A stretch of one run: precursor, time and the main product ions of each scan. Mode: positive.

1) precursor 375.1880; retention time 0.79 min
125.0820 110 / 130.0502 124 / 139.0497 121 / 146.0920 111 / 148.0627 143 / 154.0850 119 / 169.0569 127 / 172.0739 118 / 180.1042 147 / 181.0580 113 / 199.1098 125 / 221.0548 110 / 242.0591 110 / 277.1240 137 / 285.1541 121 / 305.1514 115 / 373.1830 123 / 375.1880 999

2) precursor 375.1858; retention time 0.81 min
120.0836 124 / 129.1005 172 / 130.0518 211 / 132.0743 189 / 138.0868 125 / 140.0701 143 / 148.0606 223 / 148.0792 156 / 150.0545 131 / 157.0591 121 / 166.0893 132 / 181.0575 218 / 197.0877 122 / 225.1334 183 / 243.1324 144 / 256.1313 128 / 373.1910 256 / 375.1869 999

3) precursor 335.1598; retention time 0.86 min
120.0803 353 / 129.1022 377 / 130.0514 353 / 130.0837 382 / 135.0314 332 / 136.0746 379 / 158.0843 319 / 159.0938 348 / 159.1143 327 / 172.0733 322 / 177.0983 314 / 191.0777 314 / 191.1205 337 / 199.0861 999 / 200.0911 588 / 205.0851 330 / 235.1079 439 / 335.1616 829

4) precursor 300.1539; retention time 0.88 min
107.0603 202 / 108.0674 411 / 116.0686 74 / 129.1026 112 / 169.0630 114 / 185.0798 629 / 186.0888 999 / 187.0953 174 / 204.0294 150 / 214.1185 79 / 221.0577 510 / 223.0558 152 / 223.1085 82 / 253.1551 119 / 281.1522 74 / 282.1464 81 / 298.1756 78 / 300.1550 90

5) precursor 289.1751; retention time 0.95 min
100.0750 265 / 101.0603 248 / 102.0532 136 / 136.0705 129 / 142.0663 132 / 143.1186 280 / 152.0711 133 / 155.0811 128 / 171.0857 130 / 175.0931 132 / 177.0824 146 / 189.1226 262 / 196.1089 183 / 198.0925 150 / 216.0658 158 / 243.1159 125 / 275.1100 196 / 289.1763 999

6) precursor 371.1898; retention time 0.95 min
110.0687 113 / 126.0939 75 / 130.0852 114 / 146.0579 77 / 147.0739 80 / 157.0616 74 / 159.1056 109 / 166.0986 103 / 167.0738 72 / 179.0116 99 / 200.1051 95 / 212.1013 85 / 222.0888 90 / 225.0764 76 / 268.1266 94 / 324.1479 80 / 353.1736 131 / 371.1909 999

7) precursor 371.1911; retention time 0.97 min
110.0727 94 / 120.0765 85 / 129.1043 160 / 146.0926 171 / 147.0781 101 / 162.0496 100 / 165.0611 102 / 180.1021 88 / 186.1001 88 / 198.1210 167 / 206.0984 103 / 235.1244 89 / 241.1197 91 / 242.1142 103 / 250.1177 137 / 271.1382 124 / 369.2034 119 / 371.1899 999

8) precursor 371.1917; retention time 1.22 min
130.0526 116 / 130.0853 106 / 146.0863 116 / 149.0075 157 / 188.0679 179 / 197.1065 131 / 199.1768 104 / 211.1309 115 / 212.1023 169 / 223.1484 131 / 224.0906 104 / 242.1181 163 / 268.1265 133 / 285.1524 113 / 298.0328 107 / 310.1433 164 / 369.1686 119 / 371.1912 999

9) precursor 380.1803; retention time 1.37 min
110.0689 443 / 120.0787 999 / 121.0605 255 / 121.0808 312 / 129.1037 287 / 136.0750 448 / 144.0798 374 / 146.0599 278 / 147.0510 253 / 152.0701 294 / 166.0668 278 / 173.1317 407 / 175.1296 250 / 188.1138 372 / 192.1016 248 / 211.0448 269 / 237.1226 386 / 282.0995 243

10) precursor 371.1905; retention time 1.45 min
102.0579 105 / 120.0776 113 / 121.0728 89 / 129.0702 98 / 129.1002 146 / 132.0797 106 / 144.0811 96 / 169.0490 79 / 187.1060 79 / 197.1213 102 / 199.1763 89 / 200.0934 96 / 208.1442 77 / 223.1485 93 / 252.1090 81 / 269.1295 86 / 291.1260 82 / 371.1899 999

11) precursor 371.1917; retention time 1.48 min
110.0679 101 / 112.0801 93 / 129.0981 174 / 130.0571 110 / 136.0890 90 / 138.0512 142 / 144.0796 197 / 148.0552 100 / 148.0806 94 / 159.1100 93 / 195.1452 94 / 199.1778 159 / 201.1155 113 / 210.1227 93 / 353.1251 90 / 369.1756 133 / 369.2163 91 / 371.1943 999

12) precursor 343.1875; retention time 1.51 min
116.0693 194 / 118.0876 211 / 120.0746 232 / 144.0796 250 / 149.0719 229 / 154.0855 211 / 155.1150 205 / 167.0811 209 / 180.1009 274 / 181.0977 211 / 183.1092 196 / 200.1423 225 / 203.0653 198 / 207.0760 198 / 229.1466 227 / 243.1400 266 / 341.1540 200 / 343.1868 999

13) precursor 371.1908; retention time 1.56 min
123.0471 150 / 129.1003 150 / 138.0894 176 / 144.0787 150 / 148.9950 152 / 166.0857 145 / 242.1064 143 / 255.1017 167 / 267.0988 156 / 270.1342 191 / 279.1509 190 / 300.1559 143 / 309.1914 173 / 312.1193 176 / 324.1441 168 / 353.1743 141 / 369.1476 205 / 371.1899 999

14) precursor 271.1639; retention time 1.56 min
107.0822 158 / 124.0789 138 / 136.0733 523 / 136.9391 117 / 137.0291 112 / 138.0860 196 / 145.1107 123 / 148.0693 125 / 151.0484 201 / 152.0690 140 / 154.0857 112 / 164.1149 162 / 165.0209 134 / 171.1108 173 / 179.0205 115 / 201.1182 111 / 269.1518 138 / 271.1649 999

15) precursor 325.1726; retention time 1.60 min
107.0592 227 / 125.0732 538 / 142.0355 243 / 160.0581 289 / 175.0770 234 / 180.1125 239 / 185.0572 271 / 187.0838 257 / 200.0652 239 / 201.1043 335 / 207.1120 335 / 210.1138 335 / 214.0151 253 / 220.1224 521 / 225.1220 999 / 226.1202 294 / 323.1589 255 / 325.1746 737

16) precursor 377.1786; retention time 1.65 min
116.0674 552 / 120.0811 813 / 129.1004 234 / 130.1020 237 / 136.0706 638 / 149.0795 226 / 150.0507 280 / 163.0520 304 / 166.0800 474 / 175.0819 232 / 213.0846 237 / 218.1041 245 / 226.1157 256 / 227.1062 253 / 246.1154 253 / 284.1227 234 / 358.1518 479 / 377.1746 999

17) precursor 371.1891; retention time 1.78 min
129.1025 206 / 136.0746 127 / 138.0832 122 / 195.0728 129 / 198.1096 142 / 209.1005 125 / 215.1418 153 / 224.1083 138 / 229.0798 140 / 229.1520 157 / 236.0965 140 / 236.1270 131 / 242.1022 126 / 244.0940 131 / 261.1489 140 / 353.1756 132 / 354.1871 127 / 371.1909 999

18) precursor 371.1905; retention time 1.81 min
129.1009 298 / 130.0640 132 / 150.0409 105 / 152.1127 105 / 159.0947 163 / 165.1050 100 / 173.0863 98 / 181.1677 141 / 192.1028 114 / 202.0861 102 / 208.0992 107 / 245.1155 123 / 251.1509 131 / 311.1613 140 / 353.1883 124 / 369.1632 127 / 369.1989 107 / 371.1902 999

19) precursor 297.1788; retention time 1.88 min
97.0791 279 / 103.0491 208 / 119.0465 345 / 120.0797 724 / 136.0760 899 / 137.1033 179 / 140.0195 191 / 152.0342 223 / 154.0467 206 / 161.0003 304 / 166.0837 270 / 179.0706 187 / 196.0997 212 / 197.1252 564 / 198.1366 191 / 268.1598 225 / 295.1642 194 / 297.1786 999

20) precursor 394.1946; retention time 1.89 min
46.9634 184 / 108.0464 179 / 120.0793 999 / 136.0733 458 / 137.1088 175 / 150.0904 264 / 171.0697 170 / 185.0733 195 / 218.0877 171 / 219.1475 230 / 226.1485 179 / 229.1564 205 / 233.1227 176 / 247.1327 205 / 275.1406 160 / 309.1791 210 / 329.1735 181 / 347.2006 175

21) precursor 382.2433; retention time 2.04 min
110.0724 999 / 110.0945 134 / 120.0772 129 / 131.0677 159 / 154.0883 183 / 156.1033 148 / 178.1347 528 / 181.0900 134 / 186.0461 191 / 189.0554 128 / 223.1550 650 / 233.1374 137 / 237.0576 256 / 250.1134 169 / 259.0826 249 / 272.0091 123 / 273.0691 128 / 380.1825 168

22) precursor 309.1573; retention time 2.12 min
129.0269 564 / 146.0385 376 / 146.0611 226 / 147.0784 198 / 151.0374 558 / 155.0446 196 / 164.0451 215 / 173.0505 333 / 181.0472 762 / 214.0629 210 / 225.0728 830 / 226.0755 244 / 229.0911 198 / 231.0647 919 / 235.1113 214 / 236.0050 262 / 252.1019 203 / 275.0917 999

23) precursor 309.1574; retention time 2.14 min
129.0250 610 / 132.0625 182 / 133.0527 198 / 145.0653 204 / 148.1145 185 / 151.0395 581 / 167.0796 198 / 173.0532 688 / 181.0494 999 / 182.0488 214 / 225.0745 604 / 226.0771 199 / 231.0650 403 / 238.0403 214 / 252.0915 220 / 260.0677 199 / 275.0883 818 / 276.0952 239

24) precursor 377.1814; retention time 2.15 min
120.0826 207 / 136.0768 247 / 144.0794 244 / 146.0656 130 / 162.0538 157 / 165.0495 139 / 171.0123 141 / 171.0792 133 / 187.0902 150 / 196.0608 170 / 197.0334 136 / 204.0811 149 / 217.0969 248 / 225.1325 133 / 232.0067 151 / 253.1563 135 / 375.1920 128 / 377.1801 999

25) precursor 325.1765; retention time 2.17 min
110.0683 207 / 120.0783 180 / 129.1048 285 / 144.0830 160 / 148.0604 301 / 162.0448 155 / 164.0991 155 / 178.1232 190 / 186.0922 215 / 189.1000 338 / 207.1127 999 / 208.1171 252 / 210.1142 210 / 220.1190 813 / 238.0789 180 / 249.1278 155 / 323.1625 155 / 325.1760 968

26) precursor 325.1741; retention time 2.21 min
107.0489 229 / 129.0999 154 / 136.0732 130 / 141.0993 108 / 148.0618 226 / 153.1397 125 / 185.1622 239 / 189.1064 404 / 205.0732 128 / 207.1111 999 / 208.1167 236 / 218.0855 106 / 220.1168 982 / 225.1252 206 / 229.0730 166 / 235.0898 109 / 261.0872 115 / 325.1750 470

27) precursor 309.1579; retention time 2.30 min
129.0261 412 / 146.0320 119 / 151.0392 348 / 164.0430 100 / 169.0493 116 / 173.0544 331 / 181.0493 767 / 182.0526 109 / 188.0485 117 / 210.0672 100 / 225.0768 916 / 226.0807 213 / 231.0657 321 / 242.0583 118 / 260.0662 136 / 275.0922 999 / 276.0930 118 / 280.1187 140

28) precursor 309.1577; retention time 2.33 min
129.0254 497 / 129.1035 89 / 130.0325 110 / 151.0386 284 / 153.0529 114 / 169.0487 123 / 173.0530 306 / 181.0502 992 / 188.0477 143 / 225.0753 763 / 231.0655 502 / 232.0724 105 / 242.0554 222 / 260.0673 220 / 261.0773 133 / 275.0526 109 / 275.0910 999 / 276.0950 202

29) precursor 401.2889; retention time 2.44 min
110.0742 274 / 112.0881 277 / 136.0750 674 / 157.1070 498 / 175.1190 320 / 178.0826 303 / 182.1128 265 / 225.1687 787 / 240.1253 262 / 242.1314 344 / 257.1387 327 / 283.1331 260 / 288.2034 385 / 318.1352 258 / 324.2160 262 / 384.2688 498 / 399.2195 491 / 401.2869 999

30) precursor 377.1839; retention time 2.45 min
110.0706 455 / 116.0712 628 / 120.0806 562 / 141.1030 459 / 155.1140 834 / 159.0944 674 / 160.0762 436 / 164.1053 999 / 166.1226 635 / 170.0576 574 / 183.1147 670 / 200.1292 739 / 201.1208 635 / 212.1106 436 / 215.1243 452 / 275.1561 513 / 305.1210 436 / 375.1986 490

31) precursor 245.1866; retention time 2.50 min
115.0562 88 / 129.1025 94 / 132.1032 94 / 146.0994 87 / 162.0604 99 / 168.0702 125 / 169.0524 143 / 169.0756 123 / 170.0608 225 / 171.0658 135 / 179.0623 90 / 185.1064 93 / 187.1366 90 / 197.0698 999 / 198.0763 376 / 199.0775 80 / 215.0809 563 / 216.0864 292

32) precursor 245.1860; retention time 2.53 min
84.9140 68 / 115.0535 70 / 119.0486 78 / 120.0830 67 / 142.0654 179 / 157.1074 86 / 170.0606 336 / 171.0600 75 / 179.0618 137 / 182.1510 70 / 196.0673 93 / 197.0698 999 / 198.0754 506 / 199.0879 118 / 200.1057 88 / 215.0826 754 / 216.0844 109 / 243.0695 92

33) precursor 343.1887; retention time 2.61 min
120.0842 467 / 129.1046 295 / 138.0564 288 / 141.0997 609 / 150.0834 268 / 155.1224 295 / 163.0754 323 / 175.0853 281 / 180.0868 328 / 183.1119 412 / 186.0801 277 / 193.0910 266 / 200.1393 494 / 201.0865 264 / 224.1197 370 / 254.1288 264 / 302.1393 284 / 343.1858 999

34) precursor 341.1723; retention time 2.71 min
110.0701 381 / 130.0795 220 / 138.0586 362 / 149.0686 316 / 156.0748 234 / 166.0506 242 / 166.0912 205 / 167.0349 200 / 180.0657 275 / 183.1046 246 / 201.0472 215 / 205.0975 511 / 223.1064 251 / 241.1212 330 / 280.0972 210 / 323.1620 350 / 339.1967 249 / 341.1747 999

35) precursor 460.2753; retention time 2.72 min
120.0796 312 / 122.0741 361 / 129.1063 307 / 136.0757 971 / 137.0762 283 / 159.1134 548 / 183.1111 505 / 187.1072 475 / 189.0817 286 / 195.1375 288 / 197.1275 298 / 213.1665 300 / 215.1384 999 / 217.1235 286 / 229.0994 328 / 231.1022 314 / 244.0724 281 / 300.1936 463

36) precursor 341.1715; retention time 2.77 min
108.0424 388 / 126.0547 319 / 138.0558 435 / 147.0854 369 / 167.0781 390 / 180.0613 485 / 181.1291 428 / 205.1007 540 / 207.0774 352 / 215.0629 307 / 218.0720 314 / 221.1285 376 / 223.1074 423 / 224.0967 304 / 281.1206 319 / 323.1619 521 / 339.1959 492 / 341.1723 999

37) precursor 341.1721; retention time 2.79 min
108.0435 287 / 128.0675 269 / 136.0771 510 / 137.0265 263 / 147.1143 231 / 156.0823 226 / 163.0381 221 / 163.0931 332 / 166.0538 549 / 181.1419 217 / 187.0894 279 / 205.0978 275 / 241.1205 354 / 280.1036 228 / 297.1497 462 / 339.1543 250 / 339.1916 303 / 341.1732 999

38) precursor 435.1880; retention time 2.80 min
110.0692 340 / 110.0731 308 / 120.0824 368 / 136.0793 354 / 138.0531 284 / 138.0892 340 / 159.0950 409 / 171.0760 332 / 213.1374 301 / 218.1217 320 / 223.0738 371 / 225.1668 282 / 229.0954 325 / 249.1185 363 / 292.1394 287 / 361.1437 655 / 416.2109 361 / 435.1866 999

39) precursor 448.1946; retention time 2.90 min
120.0794 365 / 129.1039 380 / 148.0617 999 / 159.1128 352 / 187.1407 502 / 188.0686 402 / 201.1238 465 / 215.1344 334 / 220.1155 342 / 225.0775 369 / 229.1191 355 / 241.1324 363 / 247.1022 317 / 279.1329 342 / 382.1754 378 / 418.6577 628 / 419.1590 572 / 445.2211 367

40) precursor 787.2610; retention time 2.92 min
163.0390 47 / 217.0554 51 / 226.1155 51 / 279.1711 47 / 283.1407 48 / 332.2188 51 / 400.1135 53 / 418.6661 55 / 446.2358 68 / 577.2582 181 / 578.2686 96 / 639.2125 181 / 640.2279 88 / 641.2499 56 / 657.2340 999 / 658.2331 234 / 659.2397 97 / 787.2599 424

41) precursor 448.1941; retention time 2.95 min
129.1041 188 / 136.0764 154 / 148.0610 646 / 160.0625 166 / 173.1280 202 / 201.1237 292 / 202.1119 233 / 215.1349 190 / 220.1209 531 / 221.1193 210 / 225.0761 475 / 231.0612 263 / 248.1171 189 / 382.1720 235 / 383.1207 192 / 418.6554 999 / 419.1557 407 / 448.1977 251

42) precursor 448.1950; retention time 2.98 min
120.0799 110 / 132.1038 113 / 136.0739 164 / 148.0634 461 / 157.1354 103 / 160.0619 121 / 173.1289 152 / 202.1079 227 / 220.1207 311 / 225.0760 116 / 273.1341 139 / 319.0782 119 / 351.0941 104 / 382.1791 165 / 418.6555 999 / 419.1495 258 / 419.6538 139 / 448.1894 131

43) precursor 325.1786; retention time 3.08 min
110.0742 275 / 120.0827 199 / 121.0779 128 / 126.0948 242 / 129.1021 250 / 134.0679 134 / 136.0783 131 / 141.0661 136 / 163.0878 999 / 181.0983 845 / 182.1024 183 / 196.0984 151 / 207.1131 253 / 208.1147 160 / 225.1220 337 / 307.1725 167 / 323.1128 135 / 325.1819 919

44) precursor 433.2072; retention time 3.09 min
104.0591 57 / 110.0719 56 / 120.0816 112 / 129.1013 84 / 136.0775 88 / 146.0565 64 / 185.1253 71 / 209.1020 59 / 211.1713 55 / 213.1550 55 / 215.1420 62 / 218.0872 60 / 226.1563 69 / 231.1049 56 / 267.1159 56 / 305.1623 54 / 431.1933 58 / 433.2080 999

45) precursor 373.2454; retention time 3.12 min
103.0539 282 / 129.0666 582 / 129.1022 302 / 132.1030 306 / 159.0892 370 / 170.0540 292 / 181.0671 319 / 196.1453 999 / 197.1290 799 / 214.1116 394 / 214.1555 535 / 233.1662 889 / 245.0840 343 / 248.1073 310 / 256.0985 329 / 343.2196 329 / 355.2383 364 / 371.1689 388

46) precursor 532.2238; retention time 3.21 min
143.0370 27 / 173.1284 27 / 201.1196 33 / 231.0658 74 / 237.0919 30 / 265.0872 75 / 275.0916 171 / 276.0967 35 / 293.0811 66 / 297.1127 80 / 325.1101 89 / 342.1111 67 / 357.1348 46 / 383.1125 33 / 473.1482 999 / 474.1527 330 / 475.1575 45 / 532.2228 128

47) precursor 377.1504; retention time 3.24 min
120.0803 31 / 129.1022 31 / 132.0811 32 / 136.0765 28 / 159.0941 30 / 170.1187 29 / 172.0875 183 / 175.0880 44 / 186.1248 27 / 198.0674 98 / 199.0758 25 / 200.0813 91 / 216.0792 95 / 243.0893 999 / 244.0908 135 / 359.1413 79 / 360.1492 31 / 377.1485 347

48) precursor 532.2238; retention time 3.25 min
143.0335 35 / 187.1466 31 / 201.1232 22 / 231.0669 40 / 265.0883 60 / 266.0904 24 / 275.0940 142 / 276.0983 42 / 293.0828 37 / 297.1153 62 / 319.0823 25 / 325.1100 71 / 342.1119 58 / 351.0880 27 / 473.1494 999 / 474.1516 278 / 475.1544 59 / 532.2259 90

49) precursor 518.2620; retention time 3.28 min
102.0556 109 / 129.1041 206 / 136.0777 208 / 143.1233 115 / 159.1122 134 / 165.0521 147 / 173.1277 120 / 187.1097 999 / 201.1245 166 / 202.1217 109 / 227.0876 118 / 240.1407 154 / 258.1114 109 / 259.0972 145 / 289.1261 108 / 313.1239 152 / 315.1735 114 / 516.2220 132

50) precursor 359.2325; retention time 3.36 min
113.1111 122 / 120.0816 224 / 138.0905 147 / 141.1038 504 / 155.1196 723 / 156.0748 236 / 163.0371 104 / 166.0883 172 / 172.1081 110 / 183.1149 514 / 184.1181 115 / 200.1410 999 / 214.1106 98 / 229.1546 184 / 240.1457 100 / 261.1274 101 / 357.1308 99 / 357.1973 143

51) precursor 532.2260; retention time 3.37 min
143.0366 30 / 231.0680 40 / 237.0939 24 / 265.0900 80 / 275.0581 23 / 275.0957 169 / 276.0986 30 / 293.0847 50 / 297.1161 77 / 298.1216 26 / 319.0832 22 / 325.1107 67 / 342.1147 70 / 458.1299 28 / 473.1514 999 / 474.1554 250 / 475.1567 61 / 532.2269 82

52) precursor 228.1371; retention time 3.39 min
120.0816 41 / 127.0563 63 / 128.0544 38 / 130.0668 62 / 138.0648 40 / 143.0854 38 / 145.0182 38 / 145.0643 48 / 153.0561 47 / 154.0670 583 / 154.1200 39 / 155.0661 68 / 179.0674 60 / 180.0648 82 / 181.0765 999 / 182.0820 174 / 199.0885 491 / 200.0936 61

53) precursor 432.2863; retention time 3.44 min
110.0730 231 / 120.0845 415 / 129.1009 430 / 132.0769 344 / 133.0887 999 / 136.0779 229 / 159.0939 240 / 165.1061 247 / 167.0768 249 / 173.1296 289 / 177.1142 375 / 186.0912 223 / 187.1449 269 / 201.1261 315 / 215.1381 259 / 247.1125 305 / 415.2525 226 / 430.1660 299

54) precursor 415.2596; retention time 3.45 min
120.0822 643 / 129.1047 572 / 130.0654 412 / 133.0851 377 / 141.1053 421 / 145.0638 318 / 156.0762 374 / 185.1667 753 / 190.0855 715 / 192.1044 438 / 208.1042 309 / 213.1608 675 / 228.1182 370 / 229.1525 622 / 261.1271 831 / 272.1356 368 / 290.1435 999 / 291.1415 311

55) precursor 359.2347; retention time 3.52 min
98.0249 130 / 120.0834 268 / 132.1040 219 / 138.0919 282 / 141.1044 695 / 152.0764 122 / 155.1201 606 / 156.1015 146 / 159.0962 125 / 166.0886 353 / 171.1148 157 / 180.1033 122 / 183.1153 464 / 200.1412 999 / 201.1266 367 / 216.1520 142 / 255.1188 141 / 357.1577 176

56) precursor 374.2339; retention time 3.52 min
102.0571 251 / 116.0686 140 / 120.0818 235 / 129.0683 276 / 132.1054 211 / 141.0682 145 / 150.0650 172 / 157.1396 145 / 170.1203 329 / 197.1308 808 / 198.1300 244 / 199.1838 160 / 215.1409 999 / 216.1463 232 / 225.1293 139 / 242.1512 159 / 243.1384 281 / 372.1802 186

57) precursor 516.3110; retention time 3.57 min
99.0469 425 / 111.0469 311 / 125.0611 390 / 133.0875 999 / 137.0616 357 / 143.1192 334 / 151.0965 366 / 155.0725 537 / 173.1300 268 / 177.1133 465 / 186.0923 280 / 201.1233 412 / 203.1017 317 / 219.1286 284 / 244.1304 303 / 261.1337 395 / 286.1478 284 / 499.2841 739

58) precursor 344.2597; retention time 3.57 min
120.0820 158 / 132.1046 110 / 146.0596 97 / 147.0434 98 / 166.0857 103 / 185.1673 999 / 187.1450 161 / 211.1467 97 / 213.1617 125 / 215.1444 100 / 229.1591 176 / 237.0931 99 / 241.0985 146 / 245.1896 146 / 263.0760 105 / 265.0849 166 / 297.1187 141 / 298.1180 108

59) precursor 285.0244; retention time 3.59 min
92.0509 212 / 108.0463 862 / 109.0490 89 / 122.0978 24 / 130.0182 153 / 130.0666 27 / 132.0132 66 / 136.0762 42 / 156.0130 999 / 157.0169 101 / 158.0085 64 / 172.0900 34 / 175.1111 30 / 177.1262 24 / 211.1148 23 / 219.0515 26 / 221.1433 22 / 239.1774 48

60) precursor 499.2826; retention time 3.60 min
99.0469 819 / 111.0448 833 / 125.0612 761 / 133.0866 963 / 136.0769 642 / 151.0982 811 / 155.0738 931 / 169.1357 696 / 173.0867 714 / 175.1017 840 / 195.1239 627 / 197.1335 656 / 199.1844 912 / 203.1050 667 / 257.1371 642 / 272.1354 627 / 374.1699 652 / 497.2403 999

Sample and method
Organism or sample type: Homo sapiens
MS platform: maXis
Study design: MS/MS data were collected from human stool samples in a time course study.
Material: stool
Method: maXis instrument, MS/MS
Study: Human Stool Study from Human Stool
